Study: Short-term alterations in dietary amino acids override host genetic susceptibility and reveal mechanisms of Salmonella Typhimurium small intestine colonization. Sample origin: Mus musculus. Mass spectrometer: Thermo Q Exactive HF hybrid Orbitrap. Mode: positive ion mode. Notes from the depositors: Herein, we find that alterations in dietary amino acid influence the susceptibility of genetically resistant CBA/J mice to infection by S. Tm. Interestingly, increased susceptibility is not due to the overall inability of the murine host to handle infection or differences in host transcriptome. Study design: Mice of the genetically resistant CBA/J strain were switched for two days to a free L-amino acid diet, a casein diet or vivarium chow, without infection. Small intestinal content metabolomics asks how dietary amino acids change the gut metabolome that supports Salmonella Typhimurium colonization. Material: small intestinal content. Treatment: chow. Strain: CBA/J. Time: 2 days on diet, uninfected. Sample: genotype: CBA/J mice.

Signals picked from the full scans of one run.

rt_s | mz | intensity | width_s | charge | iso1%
118 | 516.3387 | 6.3e5 | 9 | 1 | 29
118 | 493.2632 | 1.0e6 | 6 | 1 | 24
120 | 151.0966 | 2.4e6 | 3 | - | -
120 | 168.1231 | 8.2e5 | 7 | - | -
120 | 362.1743 | 1.2e6 | 7 | - | -
121 | 575.3359 | 1.1e6 | 11 | 1 | 28
121 | 456.1687 | 7.0e5 | 8 | - | -
121 | 248.1029 | 6.9e5 | 10 | - | -
122 | 79.0215 | 2.3e6 | 6 | - | -
122 | 400.2693 | 8.9e5 | 8 | - | -
123 | 232.1180 | 5.2e5 | 5 | 1 | 15
123 | 257.1131 | 4.5e5 | 10 | 1 | 15
123 | 529.2941 | 1.0e6 | 12 | 1 | 30
124 | 591.3174 | 4.6e5 | 12 | - | -
124 | 121.0396 | 4.7e5 | 6 | - | -
124 | 470.2318 | 4.3e5 | 5 | 1 | 27
125 | 623.2821 | 1.8e6 | 8 | 1 | 37
125 | 139.0503 | 4.7e5 | 7 | - | -
125 | 534.3094 | 2.3e6 | 13 | - | -
126 | 418.3314 | 4.8e5 | 11 | 1 | 30
126 | 517.3112 | 6.9e5 | 12 | - | -
127 | 572.2337 | 5.0e5 | 7 | 1 | 27
127 | 522.3555 | 1.8e6 | 13 | - | -
127 | 516.3002 | 1.7e6 | 12 | - | -
127 | 297.1445 | 1.4e6 | 6 | - | -
127 | 535.3128 | 6.9e5 | 12 | - | -
127 | 498.2883 | 2.7e6 | 14 | 1 | 29
127 | 177.0547 | 4.8e5 | 6 | - | -
128 | 192.0689 | 6.5e5 | 5 | - | -
128 | 252.0866 | 4.4e5 | 5 | - | -
128 | 342.2022 | 2.1e6 | 10 | - | -
128 | 116.0705 | 6.9e5 | 32 | - | -
129 | 536.3251 | 1.2e6 | 14 | 1 | 29
129 | 523.3590 | 5.3e5 | 13 | - | -
129 | 513.2994 | 2.7e6 | 12 | 1 | 33
129 | 521.3431 | 2.0e6 | 13 | - | -
129 | 147.0441 | 2.0e6 | 2 | - | -
129 | 524.3710 | 1.1e6 | 12 | - | -
130 | 413.1740 | 1.2e6 | 8 | 1 | 20
130 | 317.1343 | 4.3e5 | 9 | - | -
130 | 147.0441 | 2.5e6 | 1 | 1 | 10
131 | 222.0761 | 1.5e6 | 5 | 1 | 14
131 | 122.0964 | 1.1e6 | 8 | - | -
131 | 305.1606 | 5.0e5 | 11 | - | -
132 | 220.1180 | 6.2e5 | 5 | - | -
132 | 335.1712 | 5.3e5 | 10 | - | -
133 | 518.3242 | 8.4e5 | 8 | - | -
133 | 92.0372 | 8.1e5 | 65 | - | -
133 | 447.1285 | 7.9e5 | 11 | 1 | 24
134 | 184.0605 | 4.9e5 | 10 | - | -
134 | 417.1178 | 1.7e6 | 12 | 1 | 24
134 | 402.2849 | 1.5e6 | 9 | - | -
134 | 259.0747 | 5.9e5 | 5 | 1 | 11
135 | 102.1278 | 9.8e5 | 10 | - | -
135 | 539.3229 | 4.4e5 | 27 | - | -
135 | 587.3724 | 9.4e5 | 13 | - | -
135 | 478.2927 | 1.1e6 | 13 | - | -
135 | 580.2965 | 4.3e5 | 11 | - | -
137 | 216.1020 | 1.1e6 | 8 | 1 | 17
137 | 248.0917 | 4.9e5 | 5 | 1 | 19
139 | 395.1812 | 6.4e5 | 7 | 1 | 22
140 | 401.1818 | 6.8e5 | 8 | - | -
140 | 561.3369 | 5.0e5 | 10 | - | -
140 | 227.1026 | 4.4e5 | 5 | - | -
140 | 338.1708 | 1.1e6 | 6 | - | -
140 | 516.2799 | 7.3e5 | 14 | - | -
140 | 522.2859 | 6.5e5 | 20 | - | -
141 | 410.1809 | 1.5e6 | 11 | 1 | 23
141 | 328.1865 | 2.0e6 | 9 | - | -
142 | 140.0536 | 2.9e6 | 2 | - | -
142 | 121.0396 | 1.0e6 | 2 | - | -
142 | 376.1865 | 6.2e5 | 14 | - | -
142 | 324.1552 | 5.2e5 | 7 | 1 | 23
142 | 198.0873 | 5.1e5 | 8 | - | -
142 | 74.0964 | 2.6e6 | 7 | - | -
143 | 995.5688 | 1.1e6 | 14 | 1 | 67
143 | 409.1729 | 5.5e5 | 11 | - | -
143 | 999.6002 | 3.1e6 | 14 | 1 | 63
143 | 519.3368 | 3.0e6 | 17 | - | -
143 | 638.3466 | 2.0e6 | 6 | - | -
143 | 484.2892 | 6.5e5 | 19 | 1 | 33
143 | 650.3895 | 6.1e5 | 12 | - | -
143 | 129.3305 | 4.3e5 | 15 | - | -
143 | 519.3264 | 2.6e6 | 16 | - | -
143 | 121.0396 | 1.9e6 | 2 | - | -
143 | 466.2787 | 1.1e6 | 18 | - | -
143 | 466.2893 | 9.5e5 | 18 | - | -
143 | 301.1181 | 6.5e5 | 8 | 1 | 22
144 | 93.0449 | 6.4e5 | 6 | - | -
145 | 502.2996 | 1.2e6 | 16 | 1 | 32
145 | 652.3258 | 1.1e6 | 7 | - | -
145 | 520.3295 | 6.1e5 | 15 | 1 | 30
145 | 140.0472 | 5.5e5 | 6 | - | -
145 | 121.0395 | 1.7e6 | 2 | 1 | 7
145 | 581.3546 | 1.2e6 | 16 | - | -
145 | 639.3500 | 7.2e5 | 6 | - | -
145 | 517.3123 | 4.3e5 | 8 | - | -
145 | 222.0873 | 4.3e5 | 11 | - | -
145 | 498.2683 | 4.6e5 | 14 | 1 | 40
146 | 480.2779 | 6.5e5 | 14 | - | -
146 | 489.3088 | 6.4e5 | 14 | - | -
146 | 499.3199 | 4.8e5 | 16 | - | -
146 | 126.0219 | 4.7e5 | 16 | - | -
146 | 1030.6059 | 7.9e5 | 13 | 1 | 65
146 | 498.2787 | 4.9e5 | 14 | 1 | 15
146 | 653.3292 | 4.7e5 | 7 | - | -
146 | 519.1133 | 1.3e6 | 8 | 1 | 30
147 | 140.0535 | 3.4e6 | 2 | - | -
148 | 1013.5793 | 2.2e6 | 14 | 1 | 61
148 | 340.1865 | 1.1e6 | 9 | 1 | 19
148 | 621.2652 | 4.6e5 | 6 | - | -
148 | 533.3055 | 3.0e6 | 16 | - | -
148 | 370.1687 | 9.9e5 | 6 | 1 | 13
148 | 573.3568 | 5.4e5 | 18 | - | -
148 | 575.3725 | 5.1e5 | 15 | 1 | 38
149 | 501.2523 | 2.5e6 | 9 | 1 | 20
149 | 160.1081 | 1.3e6 | 3 | - | -
149 | 478.2622 | 5.0e5 | 18 | 1 | 36
149 | 534.3188 | 4.4e5 | 16 | - | -
149 | 184.1081 | 9.3e5 | 4 | - | -
150 | 339.1549 | 1.3e6 | 6 | 1 | 18
150 | 218.0958 | 1.0e6 | 8 | - | -
150 | 74.0964 | 2.4e6 | 2 | - | -
150 | 556.3301 | 8.6e5 | 14 | 1 | 34
150 | 740.5276 | 6.4e5 | 10 | 1 | 37
150 | 132.8252 | 5.0e5 | 17 | - | -
151 | 160.1081 | 1.4e6 | 2 | - | -
151 | 531.2858 | 5.3e5 | 15 | - | -
151 | 272.1604 | 5.7e5 | 6 | - | -
152 | 457.3382 | 7.0e5 | 8 | - | -
152 | 504.3182 | 1.8e6 | 14 | - | -
153 | 184.1081 | 9.0e5 | 5 | - | -
153 | 160.1081 | 1.6e6 | 4 | - | -
153 | 150.0914 | 1.1e6 | 8 | 1 | 13
153 | 450.2671 | 6.2e5 | 13 | - | -
155 | 144.1020 | 1.1e6 | 8 | - | -
155 | 486.2882 | 5.0e5 | 20 | - | -
155 | 176.1282 | 8.1e5 | 2 | - | -
155 | 116.1069 | 5.0e5 | 7 | - | -
155 | 566.3357 | 4.8e5 | 19 | 1 | 36
156 | 546.3202 | 4.8e5 | 7 | 1 | 35
158 | 176.1282 | 1.0e6 | 7 | - | -
158 | 488.2491 | 5.2e5 | 11 | 1 | 29
159 | 100.1122 | 4.5e5 | 8 | - | -
160 | 559.3410 | 1.0e6 | 19 | - | -
160 | 374.2536 | 6.4e5 | 10 | - | -
160 | 102.1278 | 6.0e5 | 34 | - | -
161 | 226.1186 | 5.5e5 | 10 | - | -
162 | 461.1077 | 1.0e6 | 11 | - | -
163 | 245.0955 | 2.0e6 | 6 | 1 | 10
163 | 526.1920 | 7.6e5 | 11 | - | -
163 | 346.2223 | 5.9e5 | 9 | - | -
163 | 260.0666 | 5.4e5 | 6 | - | -
163 | 433.1340 | 7.3e5 | 7 | 1 | 21
164 | 358.2699 | 5.1e5 | 8 | 1 | 21
164 | 299.1237 | 6.5e5 | 7 | - | -
165 | 116.0705 | 6.1e5 | 22 | - | -
165 | 162.0761 | 4.3e5 | 17 | - | -
165 | 180.1020 | 1.6e6 | 8 | - | -
166 | 466.3163 | 1.4e6 | 8 | 1 | 29
166 | 483.3429 | 7.5e5 | 8 | - | -
166 | 158.0813 | 7.3e5 | 6 | - | -
166 | 296.1605 | 6.3e5 | 7 | - | -
166 | 125.1073 | 5.3e5 | 7 | - | -
167 | 536.2650 | 9.1e5 | 11 | - | -
167 | 195.0765 | 8.5e5 | 4 | 1 | 11
167 | 440.2490 | 7.8e5 | 13 | 1 | 21
167 | 374.2284 | 5.5e5 | 13 | - | -
168 | 486.2334 | 2.4e6 | 10 | 1 | 24
168 | 212.1030 | 1.5e6 | 7 | - | -
168 | 128.0818 | 1.2e6 | 9 | - | -
169 | 301.1182 | 5.2e5 | 9 | - | -
169 | 97.0762 | 4.7e5 | 8 | - | -
170 | 384.1863 | 8.5e5 | 7 | - | -
170 | 553.2941 | 6.7e5 | 10 | 1 | 35
171 | 212.1030 | 8.1e5 | 3 | - | -
171 | 227.1277 | 5.3e5 | 8 | - | -
171 | 252.1091 | 6.5e5 | 9 | 1 | 12
171 | 493.2591 | 4.4e5 | 6 | - | -
172 | 152.0707 | 5.5e5 | 7 | 1 | 12
172 | 344.2067 | 1.1e6 | 8 | 1 | 20
172 | 406.2071 | 2.2e6 | 9 | - | -
173 | 266.1135 | 4.7e5 | 10 | - | -
173 | 247.1441 | 1.2e6 | 10 | 1 | 6
173 | 337.1868 | 8.3e5 | 12 | - | -
173 | 543.1610 | 5.8e5 | 12 | - | -
173 | 771.2126 | 5.6e5 | 26 | - | -
174 | 123.3180 | 5.2e5 | 11 | - | -
174 | 429.2343 | 1.2e6 | 7 | 1 | 24
174 | 425.2394 | 4.9e5 | 10 | 1 | 25
175 | 263.1026 | 6.9e5 | 6 | 1 | 15
175 | 542.3058 | 4.3e5 | 8 | - | -
176 | 267.1451 | 7.1e5 | 11 | - | -
176 | 302.1961 | 1.0e6 | 7 | - | -
176 | 123.0916 | 4.4e5 | 9 | - | -
177 | 533.3447 | 6.1e5 | 3 | - | -
177 | 541.3021 | 1.2e6 | 10 | - | -
177 | 582.3284 | 9.1e5 | 8 | - | -
177 | 462.1970 | 6.0e5 | 6 | 1 | 26
177 | 498.2603 | 4.8e5 | 14 | - | -
